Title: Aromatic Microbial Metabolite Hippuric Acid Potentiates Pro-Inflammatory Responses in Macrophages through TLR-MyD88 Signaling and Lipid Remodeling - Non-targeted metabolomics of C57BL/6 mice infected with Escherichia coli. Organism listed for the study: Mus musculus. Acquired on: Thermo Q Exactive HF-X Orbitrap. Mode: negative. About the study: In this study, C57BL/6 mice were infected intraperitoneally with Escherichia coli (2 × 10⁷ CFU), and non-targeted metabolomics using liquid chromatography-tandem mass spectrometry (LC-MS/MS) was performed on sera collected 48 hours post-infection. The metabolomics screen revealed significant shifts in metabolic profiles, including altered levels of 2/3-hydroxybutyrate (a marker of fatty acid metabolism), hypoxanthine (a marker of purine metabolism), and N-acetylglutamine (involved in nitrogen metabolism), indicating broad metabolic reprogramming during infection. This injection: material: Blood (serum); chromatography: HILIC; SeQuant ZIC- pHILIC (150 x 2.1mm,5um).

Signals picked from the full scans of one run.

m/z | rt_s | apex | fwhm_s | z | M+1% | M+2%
115.0400 | 1482 | 8.7e5 | 25 | - | - | -
166.9937 | 1484 | 9.1e5 | 42 | - | - | -
87.0451 | 1486 | 4.6e6 | 7 | - | - | -
74.9907 | 1486 | 3.3e5 | 6 | - | - | -
75.0087 | 1488 | 1.9e6 | 11 | - | - | -
89.0244 | 1488 | 1.5e6 | 11 | - | - | -
163.1128 | 1488 | 9.3e5 | 11 | - | - | -
73.0295 | 1489 | 3.1e6 | 8 | - | - | -
84.0091 | 1490 | 1.4e6 | 14 | - | - | -
121.0295 | 1494 | 4.9e6 | 7 | - | - | -
171.1391 | 1494 | 2.8e6 | 38 | - | - | -
75.0088 | 1494 | 1.9e6 | 6 | - | - | -
93.0014 | 1494 | 1.1e6 | 14 | - | - | -
152.0353 | 1494 | 7.1e5 | 26 | - | - | -
74.9908 | 1494 | 3.4e5 | 10 | - | - | -
163.1129 | 1497 | 9.3e5 | 14 | - | - | -
115.0400 | 1497 | 8.4e5 | 18 | - | - | -
87.0452 | 1498 | 4.7e6 | 19 | - | - | -
129.0921 | 1498 | 3.3e6 | 15 | - | - | -
85.0295 | 1498 | 8.8e5 | 11 | - | - | -
172.9579 | 1498 | 7.9e5 | 48 | - | - | -
121.0295 | 1499 | 5.0e6 | 5 | - | - | -
89.0245 | 1499 | 1.5e6 | 21 | - | - | -
116.9285 | 1501 | 8.6e5 | 26 | - | - | -
76.9701 | 1502 | 4.8e5 | 17 | - | - | -
112.9856 | 1503 | 3.3e6 | 13 | - | - | -
73.0295 | 1503 | 3.2e6 | 14 | - | - | -
75.0087 | 1503 | 1.9e6 | 16 | - | - | -
121.0294 | 1504 | 5.2e6 | 11 | - | - | -
94.0379 | 1504 | 5.3e5 | 97 | - | - | -
170.9969 | 1506 | 8.7e5 | 26 | - | - | -
76.9700 | 1507 | 4.8e5 | 5 | - | - | -
129.0921 | 1510 | 3.0e6 | 5 | - | - | -
74.9908 | 1511 | 3.3e5 | 15 | - | - | -
87.0452 | 1514 | 4.5e6 | 7 | - | - | -
74.9908 | 1514 | 3.2e5 | 18 | - | - | -
75.0088 | 1515 | 1.9e6 | 33 | - | - | -
163.1129 | 1515 | 8.5e5 | 5 | - | - | -
121.0295 | 1518 | 4.9e6 | 6 | - | - | -
76.9700 | 1518 | 5.1e5 | 19 | - | - | -
152.0353 | 1519 | 7.2e5 | 16 | - | - | -
73.0295 | 1520 | 3.1e6 | 27 | - | - | -
163.1128 | 1521 | 8.4e5 | 9 | - | - | -
171.1391 | 1522 | 2.7e6 | 11 | - | - | -
121.0294 | 1523 | 5.1e6 | 22 | - | - | -
129.0920 | 1523 | 3.0e6 | 6 | - | - | -
171.1390 | 1523 | 2.8e6 | 3 | - | - | -
93.0013 | 1523 | 1.0e6 | 21 | - | - | -
85.0295 | 1523 | 9.6e5 | 15 | - | - | -
116.9285 | 1523 | 7.8e5 | 9 | - | - | -
115.0765 | 1530 | 5.3e6 | 9 | - | - | -
93.0014 | 1531 | 1.1e6 | 14 | - | - | -
74.9908 | 1532 | 3.1e5 | 7 | - | - | -
185.1546 | 1536 | 7.0e5 | 385 | - | - | -
112.9856 | 1537 | 3.4e6 | 5 | - | - | -
163.1129 | 1537 | 8.9e5 | 13 | - | - | -
116.9285 | 1537 | 7.7e5 | 23 | - | - | -
152.0353 | 1537 | 7.1e5 | 7 | - | - | -
96.9697 | 1537 | 6.7e5 | 31 | - | - | -
76.9701 | 1537 | 5.5e5 | 18 | - | - | -
121.0295 | 1538 | 5.1e6 | 6 | - | - | -
73.0295 | 1540 | 3.2e6 | 5 | - | - | -
115.0401 | 1542 | 8.9e5 | 11 | - | - | -
171.1391 | 1543 | 2.8e6 | 19 | - | - | -
87.0452 | 1545 | 4.6e6 | 25 | - | - | -
166.0511 | 1545 | 2.1e5 | 7 | - | - | -
121.0295 | 1546 | 5.2e6 | 14 | - | - | -
112.9856 | 1550 | 3.3e6 | 10 | - | - | -
85.0295 | 1550 | 8.7e5 | 16 | - | - | -
115.0400 | 1550 | 8.5e5 | 8 | - | - | -
152.0353 | 1550 | 7.3e5 | 13 | - | - | -
